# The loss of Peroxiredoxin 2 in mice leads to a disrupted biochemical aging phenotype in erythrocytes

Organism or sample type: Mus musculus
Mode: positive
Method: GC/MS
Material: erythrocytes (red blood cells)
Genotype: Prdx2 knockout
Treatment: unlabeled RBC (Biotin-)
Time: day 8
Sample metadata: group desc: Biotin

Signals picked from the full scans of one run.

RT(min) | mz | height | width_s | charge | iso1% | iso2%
5.56 | 220.1 | 2.4e5 | 2 | - | - | -
5.56 | 151.1 | 1.0e5 | 1 | - | - | -
5.57 | 191.1 | 2.8e5 | 2 | - | - | -
5.57 | 188.2 | 2.8e5 | 2 | - | - | -
5.57 | 206.3 | 2.7e5 | 1 | - | - | -
5.57 | 133.0 | 2.4e5 | 1 | - | - | -
5.57 | 168.1 | 1.9e5 | 1 | - | - | -
5.57 | 148.2 | 1.8e5 | 2 | - | - | -
5.57 | 146.5 | 1.7e5 | 2 | - | - | -
5.57 | 336.2 | 1.7e5 | 1 | - | - | -
5.57 | 189.1 | 1.6e5 | 1 | - | - | -
5.57 | 219.2 | 1.4e5 | 2 | - | - | -
5.57 | 252.1 | 1.1e5 | 1 | - | - | -
5.57 | 149.1 | 1.1e5 | 2 | - | - | -
5.57 | 193.1 | 9.8e4 | 2 | - | - | -
5.57 | 190.1 | 8.2e4 | 2 | - | - | -
5.57 | 172.2 | 8.1e4 | 1 | - | - | -
5.57 | 246.3 | 7.3e4 | 2 | - | - | -
5.57 | 71.1 | 7.3e4 | 2 | - | - | -
5.57 | 76.1 | 1.9e5 | 1 | - | - | -
5.57 | 216.2 | 1.6e5 | 1 | 1 | 22 | -
5.57 | 145.7 | 1.6e5 | 2 | - | - | -
5.57 | 59.1 | 1.3e5 | 2 | - | - | -
5.57 | 120.1 | 9.7e4 | 4 | - | - | -
5.57 | 117.1 | 6.3e4 | 1 | - | - | -
5.57 | 95.9 | 9.9e4 | 3 | - | - | -
5.57 | 66.2 | 9.6e4 | 2 | - | - | -
5.57 | 132.1 | 6.8e4 | 2 | - | - | -
5.58 | 170.1 | 7.0e4 | 2 | - | - | -
5.59 | 205.5 | 8.6e4 | 1 | - | - | -
5.61 | 187.8 | 1.2e5 | 2 | - | - | -
5.62 | 78.0 | 7.3e4 | 4 | - | - | -
5.62 | 198.2 | 1.1e5 | 2 | 1 | 25 | -
5.63 | 71.2 | 1.5e5 | 2 | - | - | -
5.63 | 221.2 | 1.3e5 | 1 | - | - | -
5.64 | 146.1 | 2.9e5 | 1 | - | - | -
5.64 | 174.1 | 2.9e5 | 1 | - | - | -
5.64 | 103.2 | 2.6e5 | 1 | - | - | -
5.64 | 100.1 | 2.1e5 | 1 | - | - | -
5.64 | 243.2 | 1.6e5 | 1 | 1 | 18 | -
5.64 | 102.5 | 1.3e5 | 1 | - | - | -
5.64 | 132.3 | 1.3e5 | 1 | - | - | -
5.64 | 191.2 | 1.1e5 | 3 | - | - | -
5.64 | 177.2 | 1.1e5 | 1 | - | - | -
5.64 | 131.3 | 9.9e4 | 3 | - | - | -
5.64 | 58.2 | 8.1e4 | 2 | - | - | -
5.64 | 178.1 | 8.1e4 | 1 | - | - | -
5.64 | 56.1 | 7.8e4 | 1 | - | - | -
5.64 | 152.1 | 7.7e4 | 1 | - | - | -
5.64 | 134.1 | 7.1e4 | 2 | - | - | -
5.64 | 130.6 | 7.1e4 | 2 | - | - | -
5.64 | 158.1 | 6.8e4 | 1 | - | - | -
5.64 | 115.1 | 6.5e4 | 2 | - | - | -
5.64 | 133.1 | 1.4e5 | 2 | - | - | -
5.64 | 131.0 | 1.2e5 | 2 | - | - | -
5.64 | 193.1 | 1.2e5 | 2 | - | - | -
5.64 | 206.4 | 1.0e5 | 1 | - | - | -
5.64 | 266.2 | 1.0e5 | 2 | - | - | -
5.64 | 173.4 | 9.8e4 | 1 | - | - | -
5.64 | 66.2 | 8.7e4 | 1 | - | - | -
5.64 | 150.2 | 8.4e4 | 2 | - | - | -
5.64 | 220.9 | 8.3e4 | 2 | - | - | -
5.64 | 117.0 | 7.3e4 | 1 | - | - | -
5.64 | 242.3 | 7.2e4 | 1 | - | - | -
5.64 | 190.3 | 7.1e4 | 2 | - | - | -
5.64 | 167.9 | 6.7e4 | 1 | - | - | -
5.65 | 281.2 | 2.7e5 | 1 | 1 | 25 | 14
5.65 | 265.1 | 6.8e4 | 1 | - | - | -
5.67 | 192.4 | 9.4e4 | 3 | - | - | -
5.69 | 119.7 | 6.9e4 | 3 | - | - | -
5.70 | 192.1 | 1.1e5 | 6 | - | - | -
5.70 | 392.1 | 1.0e5 | 2 | - | - | -
5.70 | 76.7 | 1.9e5 | 2 | - | - | -
5.71 | 56.1 | 8.2e4 | 3 | - | - | -
5.71 | 86.1 | 8.8e4 | 1 | - | - | -
5.73 | 218.3 | 9.1e4 | 2 | - | - | -
5.74 | 145.3 | 1.2e5 | 2 | - | - | -
5.74 | 202.3 | 9.3e4 | 1 | - | - | -
5.75 | 130.1 | 2.9e5 | 1 | - | - | -
5.75 | 146.5 | 1.9e5 | 2 | - | - | -
5.75 | 174.2 | 1.2e5 | 1 | 1 | 22 | -
5.75 | 57.2 | 7.0e4 | 1 | - | - | -
5.76 | 191.2 | 1.2e5 | 1 | - | - | -
5.77 | 96.1 | 8.6e4 | 7 | - | - | -
5.77 | 192.0 | 6.4e4 | 3 | - | - | -
5.79 | 133.2 | 1.1e5 | 1 | - | - | -
5.79 | 190.4 | 8.6e4 | 1 | - | - | -
5.79 | 281.1 | 1.5e5 | 1 | 1 | 32 | -
5.79 | 212.1 | 1.3e5 | 1 | - | - | -
5.79 | 227.3 | 8.0e4 | 1 | - | - | -
5.79 | 145.8 | 7.5e4 | 5 | - | - | -
5.79 | 213.2 | 6.4e4 | 2 | - | - | -
5.79 | 255.2 | 6.3e4 | 1 | 1 | 17 | -
5.80 | 133.0 | 1.3e5 | 3 | - | - | -
5.80 | 209.2 | 1.2e5 | 2 | - | - | -
5.81 | 96.0 | 6.8e4 | 2 | - | - | -
5.82 | 146.3 | 1.0e5 | 4 | - | - | -
5.82 | 149.0 | 7.8e4 | 3 | - | - | -
5.82 | 253.2 | 1.2e5 | 1 | - | - | -
5.82 | 59.1 | 8.8e4 | 5 | - | - | -
